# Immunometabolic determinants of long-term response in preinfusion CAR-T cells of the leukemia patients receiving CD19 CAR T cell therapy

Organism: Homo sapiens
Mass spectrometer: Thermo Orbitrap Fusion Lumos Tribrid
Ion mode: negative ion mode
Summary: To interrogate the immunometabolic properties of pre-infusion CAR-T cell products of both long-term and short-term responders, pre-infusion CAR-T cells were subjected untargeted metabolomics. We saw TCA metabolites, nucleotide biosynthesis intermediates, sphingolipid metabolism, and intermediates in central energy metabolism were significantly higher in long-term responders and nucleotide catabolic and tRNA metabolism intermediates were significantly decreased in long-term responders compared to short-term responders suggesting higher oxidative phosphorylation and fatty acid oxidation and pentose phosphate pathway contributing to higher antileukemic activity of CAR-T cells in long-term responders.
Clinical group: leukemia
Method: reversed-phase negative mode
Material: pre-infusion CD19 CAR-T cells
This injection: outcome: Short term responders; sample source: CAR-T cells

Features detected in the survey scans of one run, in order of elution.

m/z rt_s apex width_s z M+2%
695.9818 121 5.5e4 6 - -
435.0151 121 5.3e4 6 - -
232.9704 121 5.0e4 5 - -
284.9416 122 5.1e4 7 - -
291.9672 123 2.9e5 9 - -
285.9307 123 2.5e5 8 - -
176.0286 123 1.9e5 6 - -
263.0329 123 1.5e5 8 - -
189.9808 123 1.2e5 7 - -
295.9672 123 1.2e5 8 - -
429.0453 123 8.6e4 7 - -
315.0046 123 8.6e4 8 - -
563.9686 123 8.4e4 7 - -
513.0053 123 7.9e4 7 1 -
464.9849 123 7.1e4 6 - -
544.9367 123 5.4e4 5 - -
165.9878 123 3.0e5 9 - -
123.9468 123 2.7e5 9 - -
409.0549 123 2.3e5 6 1 -
111.0091 123 2.3e5 7 - -
363.0359 123 1.9e5 7 - -
118.9272 123 1.6e5 7 - -
461.9665 123 1.4e5 6 1 -
122.8944 123 1.2e5 21 - -
129.0195 123 9.3e4 71 - -
133.9978 123 8.9e4 8 - -
412.0736 123 8.8e4 7 - -
187.9730 123 8.1e4 8 - -
693.9792 123 7.6e4 6 - -
184.9553 123 7.1e4 7 - -
451.9851 123 6.4e4 4 - -
186.9861 123 6.2e4 8 - -
426.0234 123 5.8e4 8 - -
431.0370 123 5.7e4 6 - -
449.0134 123 5.4e4 7 - -
394.8896 123 5.4e4 11 - -
534.9870 123 5.0e4 6 - -
202.0519 124 2.0e5 5 - -
289.9681 124 1.7e5 9 - -
221.9773 124 5.2e4 8 - -
408.9413 124 5.1e4 7 - -
201.3522 124 6.8e4 5 - -
178.2920 124 6.6e4 3 - -
337.9524 124 5.8e4 8 - -
207.9533 124 5.7e4 6 - -
194.6711 124 5.1e4 7 - -
202.0964 125 2.7e5 10 - -
201.6851 125 2.0e5 8 - -
202.1026 125 1.6e5 8 - -
201.0718 125 6.8e4 9 - -
160.9850 125 6.3e4 9 - -
151.9640 125 6.8e4 9 - -
372.4392 125 6.6e4 7 - -
318.9530 125 5.7e4 8 - -
361.9502 126 2.8e5 10 1 -
112.9996 126 2.4e5 3 - -
294.9646 126 2.0e5 4 - -
292.9563 126 1.5e5 8 - -
100.9338 126 1.4e5 32 - -
319.9106 126 1.4e5 8 - -
132.9237 126 1.3e5 28 1 -
111.0201 126 1.2e5 51 - -
271.9547 126 9.1e4 9 - -
492.8962 126 7.1e4 6 1 -
387.8751 126 5.0e4 9 - -
393.8879 127 2.5e5 9 - -
438.8853 127 1.6e5 9 1 -
506.8723 127 9.2e4 7 - -
350.9053 127 8.2e4 8 - -
279.9084 127 8.0e4 4 - -
199.9430 127 5.3e4 7 - -
115.9209 127 3.4e5 23 - -
144.9236 127 2.0e5 61 - -
118.9271 127 1.8e5 7 - -
135.0508 127 9.9e4 104 - -
153.8690 127 9.8e4 6 - -
155.8662 127 5.9e4 6 - -
190.8889 127 5.4e4 90 - -
257.8196 128 8.5e4 6 - -
255.8226 128 8.3e4 6 - -
163.8977 129 1.1e5 33 - -
125.8734 130 3.1e5 3 - -
219.8456 130 7.6e4 32 - -
132.8680 130 5.1e4 123 - -
125.8733 133 3.5e5 5 - -
157.8633 133 2.6e5 30 - -
261.8510 133 2.4e5 31 - -
127.8704 133 2.2e5 11 - -
241.8922 133 1.8e5 32 - -
160.8423 133 1.5e5 33 - -
159.8603 133 1.5e5 26 - -
162.8393 133 1.4e5 32 - -
202.0579 133 1.0e5 3 - -
309.8567 133 7.7e4 30 - -
136.9099 133 6.2e4 33 - -
251.8223 133 5.0e4 33 - -
112.9994 134 2.2e5 9 1 25
129.9365 134 1.4e5 11 - -
329.8386 134 5.5e4 30 - -
202.0612 137 2.7e5 13 - -
118.9269 138 1.2e5 2 - -
202.0963 139 1.3e5 8 - -
180.8999 139 1.1e5 33 - -
128.0355 139 1.1e5 34 - -
342.8251 139 8.1e4 30 - -
662.1025 139 5.8e4 7 1 -
202.0900 140 3.4e5 8 - -
202.4736 140 8.9e4 4 - -
540.0541 140 1.5e5 6 - -
202.0579 140 1.2e5 7 - -
188.9133 140 5.4e4 33 - -
202.0519 141 7.3e4 3 - -
163.8471 141 8.4e4 30 - -
199.9005 141 6.4e4 31 - -
170.8711 141 5.1e4 33 - -
194.9248 141 5.0e4 28 - -
125.8733 142 3.5e5 9 - -
127.8704 142 2.3e5 20 - -
114.9342 142 2.1e5 8 - -
227.8945 142 2.1e5 31 - -
135.9022 142 2.0e5 31 - -
197.9034 142 2.0e5 31 - -
233.9309 142 1.6e5 31 - -
198.9375 142 1.4e5 34 - -
420.8414 142 1.4e5 30 - -
118.9270 142 1.4e5 6 - -
129.9365 142 1.4e5 7 - -
119.9077 142 1.1e5 33 - -
161.8501 142 8.9e4 30 - -
219.8626 142 7.8e4 30 - -
187.8738 142 7.4e4 30 - -
179.9365 142 6.3e4 33 - -
205.9352 142 5.9e4 32 - -
189.8707 142 5.3e4 31 - -
137.8992 143 6.6e4 31 - -
116.9327 143 5.8e4 17 - -
201.6820 143 5.6e4 9 - -
202.0995 144 1.2e5 2 - -
272.9578 144 1.1e5 6 - -
227.9602 144 8.3e4 6 - -
288.8770 144 5.6e4 5 - -
252.9004 144 5.0e4 5 - -
196.0233 145 9.9e4 6 - -
112.9994 149 2.3e5 28 1 -
229.8744 149 7.2e4 31 - -
118.9269 149 1.4e5 6 - -
125.8733 150 3.7e5 5 - -
146.9388 150 3.6e5 33 - -
201.6856 150 7.6e4 6 - -
352.8539 151 3.3e5 31 1 -
174.9563 151 3.0e5 34 1 -
114.9342 151 2.0e5 9 - -
173.9264 151 1.7e5 33 - -
307.8562 151 1.7e5 31 1 -
129.9365 151 1.4e5 9 - -
239.9031 151 1.2e5 31 - -
192.9293 151 1.1e5 34 - -
236.9291 151 1.1e5 32 - -
202.0962 151 9.8e4 5 - -
102.9489 151 7.1e4 33 - -
101.9412 151 6.7e4 33 - -
285.9088 151 6.5e4 31 - -
252.9163 151 6.0e4 27 - -
158.9788 151 5.3e4 28 - -
129.9365 154 1.4e5 6 - -
118.9269 154 1.3e5 4 - -
118.9269 156 1.2e5 2 - -
202.4725 156 5.5e4 6 - -
375.8437 156 5.1e4 31 - -
118.9269 159 9.7e4 2 - -
255.9382 160 2.0e5 10 - -
176.9795 160 1.5e5 9 - -
237.9720 160 1.4e5 9 - -
382.8948 160 1.2e5 2 - -
202.0994 160 8.8e4 7 - -
257.9351 160 7.0e4 10 - -
255.8222 160 6.4e4 4 - -
257.8192 160 6.3e4 11 - -
204.9962 160 8.6e4 9 - -
412.9354 160 8.4e4 7 - -
263.9715 160 5.9e4 9 - -
189.0320 161 2.2e5 9 - -
202.0612 161 2.0e5 15 - -
202.4744 161 1.1e5 3 - -
363.9953 161 8.8e4 7 - -
201.9986 161 5.8e4 9 - -
202.0643 162 3.8e5 6 - -
285.8801 162 2.8e5 7 - -
318.9975 162 2.5e5 6 1 34
260.9622 162 1.6e5 7 1 -
241.9409 162 1.1e5 7 - -
241.0033 162 1.0e5 7 - -
808.3127 162 9.8e4 4 - -
206.0214 162 7.9e4 8 - -
228.9770 162 7.2e4 7 - -
202.1023 162 6.6e4 3 - -
261.9725 162 6.5e4 7 - -
279.8907 162 6.5e4 6 - -
179.0032 162 6.2e4 9 - -
219.0212 162 5.9e4 6 - -
415.9668 162 5.6e4 7 1 -
409.1120 162 5.6e4 6 - -
239.9437 162 3.7e5 6 - -
287.0600 162 2.8e5 6 1 -
462.0236 162 2.2e5 6 1 4
291.8918 162 2.1e5 7 1 -
294.0124 162 2.1e5 5 - -
331.9845 162 1.7e5 6 1 35
210.9402 162 1.6e5 9 - -
471.9788 162 1.5e5 5 1 43
615.0046 162 1.2e5 5 1 14
301.0112 162 1.0e5 5 - -
516.9762 162 9.4e4 5 1 -
593.0226 162 8.9e4 5 1 -
249.9033 162 8.1e4 7 - -
309.0421 162 7.9e4 7 - -
303.0252 162 7.1e4 6 1 66
403.0948 162 7.0e4 5 - -
281.0521 162 6.5e4 5 - -
396.9403 162 5.9e4 6 - -
456.0069 162 5.8e4 5 1 -
421.0677 162 5.8e4 5 - -
243.9139 162 5.4e4 8 - -
327.0487 162 5.1e4 5 - -
281.0430 163 1.3e5 6 1 -
271.9328 163 8.8e4 9 - -
353.9665 163 7.3e4 7 - -
264.0718 163 9.0e4 5 - -
295.0014 164 1.2e5 5 - -
119.0321 164 1.6e5 3 - -
211.0136 166 7.6e4 5 - -
291.9827 166 5.7e4 4 - -
261.9419 167 6.0e4 4 - -
129.9365 168 6.7e4 4 - -
202.0608 168 1.5e5 6 - -
125.8733 169 2.0e5 3 - -
117.9288 170 3.7e5 28 - -
202.0900 170 2.6e5 14 - -
115.9209 170 1.8e5 24 - -
202.0962 170 1.3e5 7 - -
122.0249 170 1.1e5 37 - -
118.9271 170 9.0e4 11 - -
201.6839 170 6.8e4 5 - -
387.9849 170 5.4e4 4 - -
202.0519 170 5.0e4 3 - -
243.0623 170 2.8e5 5 1 -
114.9342 170 1.5e5 43 - -
289.0679 171 5.0e4 5 - -
161.8501 171 5.1e4 23 - -
217.8656 172 3.6e5 24 - -
227.8945 172 1.5e5 66 - -
209.8335 172 1.5e5 23 - -
197.9034 172 1.3e5 26 - -
233.9310 172 1.2e5 68 - -
118.9269 172 8.6e4 2 - -
119.9077 172 6.2e4 37 - -
101.9412 172 5.0e4 68 - -
157.8633 173 1.7e5 23 - -
241.8922 173 1.1e5 27 - -
202.0444 173 7.0e4 9 - -
202.0932 174 1.8e5 12 - -
127.8704 175 1.5e5 23 - -
180.8999 175 8.0e4 26 - -
309.8567 175 5.4e4 24 - -
199.9004 175 5.0e4 26 - -
261.8511 176 1.4e5 24 - -
219.8627 176 5.5e4 24 - -
163.8472 176 5.1e4 24 - -
125.8733 177 2.3e5 11 - -
420.8414 177 1.2e5 23 - -
129.9365 178 9.5e4 7 - -
192.9293 178 7.5e4 68 - -
146.9236 178 6.4e4 64 - -
163.8977 178 5.9e4 43 - -
129.0195 178 7.3e4 10 - -
320.0625 179 6.5e4 7 - -
174.9563 180 2.7e5 68 - -
239.9031 180 1.1e5 67 - -
159.8603 180 9.9e4 23 - -
229.8744 180 5.9e4 24 - -
302.0518 180 5.2e4 7 - -
352.8539 181 2.7e5 24 1 -
307.8562 181 1.6e5 68 - -
202.0549 181 1.0e5 6 - -
202.0898 181 2.3e5 2 - -
122.8943 182 5.4e4 20 - -
127.0150 183 1.2e5 57 - -
111.0201 183 1.0e5 13 - -
135.9022 183 1.3e5 26 - -
202.0606 183 1.2e5 3 - -
126.9052 183 9.8e4 6 - -
252.9163 183 5.3e4 26 - -
112.9994 185 2.3e5 30 - -
144.9236 185 1.4e5 61 - -
202.0486 185 6.3e4 3 - -
173.9264 185 1.3e5 52 - -
121.0446 189 1.8e5 11 - -
202.1056 189 5.3e4 5 - -
202.0581 191 1.6e5 9 - -
202.4756 191 5.2e4 5 - -
320.9712 192 3.1e5 7 1 29
142.0876 192 2.7e5 6 1 -
395.1439 192 2.4e5 5 1 -
115.9209 192 1.6e5 5 - -
244.0359 192 1.2e5 7 - -
373.1620 192 8.9e4 5 1 -
356.9248 192 6.7e4 8 - -
271.0551 192 6.7e4 6 - -
306.0363 192 5.6e4 7 - -
315.0054 192 5.0e4 6 - -
346.9192 193 2.0e5 5 1 82
124.0770 193 1.4e5 6 1 -
168.0669 193 1.4e5 7 1 -
462.0503 193 8.4e4 4 1 26
275.9733 193 8.3e4 7 - -
447.9276 193 7.0e4 8 1 -
380.9824 193 6.6e4 7 - -
350.9131 193 5.5e4 5 - -
329.0047 193 5.4e4 8 - -
202.0901 194 3.3e5 10 - -
202.0612 194 2.1e5 3 - -
202.0994 194 1.0e5 3 - -
201.6830 194 9.3e4 2 - -
202.0519 194 5.9e4 4 - -
284.0544 194 5.8e4 8 - -
111.0202 194 9.2e4 8 - -
202.4730 194 8.2e4 2 - -
202.1024 194 5.5e4 7 - -
117.9288 195 2.9e5 26 - -
115.9209 195 1.5e5 5 - -
118.9270 195 7.7e4 5 - -
186.0853 195 6.7e4 8 - -
398.9873 195 6.1e4 8 - -
115.9209 200 1.4e5 11 - -
201.6860 201 6.2e4 5 - -
121.0446 202 1.5e5 6 - -
158.9789 202 5.0e4 68 - -
118.9270 203 6.9e4 7 - -
202.0506 204 6.6e4 9 - -
129.9365 205 7.9e4 10 - -
202.0570 207 1.1e5 6 - -
125.8734 208 2.0e5 6 - -
202.0994 208 9.3e4 14 - -
126.9052 209 1.1e5 50 - -
129.0195 209 7.5e4 23 - -
201.6819 211 5.2e4 8 - -
115.9209 211 1.0e5 7 - -
664.0572 211 5.0e4 6 - -
633.1271 212 9.4e4 6 1 -
111.0201 212 9.4e4 3 - -
201.6846 212 7.3e4 16 - -
202.0528 212 5.6e4 14 - -
129.9365 215 6.2e4 5 - -
102.9489 216 7.0e4 69 - -
114.9342 217 7.7e4 7 - -
285.9088 217 5.5e4 68 - -
202.0549 217 5.4e4 3 - -
321.0496 217 1.4e5 7 1 -
111.0202 217 9.3e4 13 - -
235.9444 219 8.6e4 6 - -
281.9502 219 6.9e4 6 - -
225.9158 219 6.2e4 6 - -
117.9288 222 2.0e5 4 - -
115.9209 222 1.1e5 10 - -
114.9342 222 7.2e4 10 - -
117.9288 226 1.9e5 7 - -
125.8734 226 1.9e5 19 - -
118.9270 226 5.4e4 9 - -
202.0550 227 7.4e4 4 - -
202.4746 227 5.9e4 6 - -
198.9376 229 1.7e5 68 - -
125.8734 229 1.9e5 6 - -
121.0446 229 1.2e5 13 - -
160.8423 231 9.9e4 83 - -
162.8394 231 9.1e4 83 - -
115.9209 231 8.8e4 8 - -
117.9288 232 1.5e5 3 - -
665.1840 234 3.7e5 3 1 5
127.0151 234 1.2e5 31 - -
994.3141 234 1.2e5 2 2 -
751.2341 234 6.6e4 2 2 -
971.3117 234 6.4e4 2 2 -
586.0964 234 1.3e5 3 1 -
117.0195 234 1.2e5 48 - -
282.0846 235 3.6e5 4 1 -
188.9132 235 5.4e4 80 - -
535.1549 235 5.4e4 2 - -
335.0614 236 1.9e5 4 1 -
411.9964 236 1.5e5 4 - -
135.0314 236 1.2e5 4 - -
165.1487 236 7.7e4 4 - -
413.0035 236 6.9e4 4 1 17
391.9390 236 5.6e4 4 - -
303.0505 236 5.1e4 4 - -
115.9208 237 6.7e4 3 - -
117.0195 238 1.4e5 4 1 -
202.0580 239 9.8e4 10 - -
283.0686 239 9.6e4 3 - -
129.0195 240 1.2e5 19 - -
462.0673 240 6.1e4 8 1 -
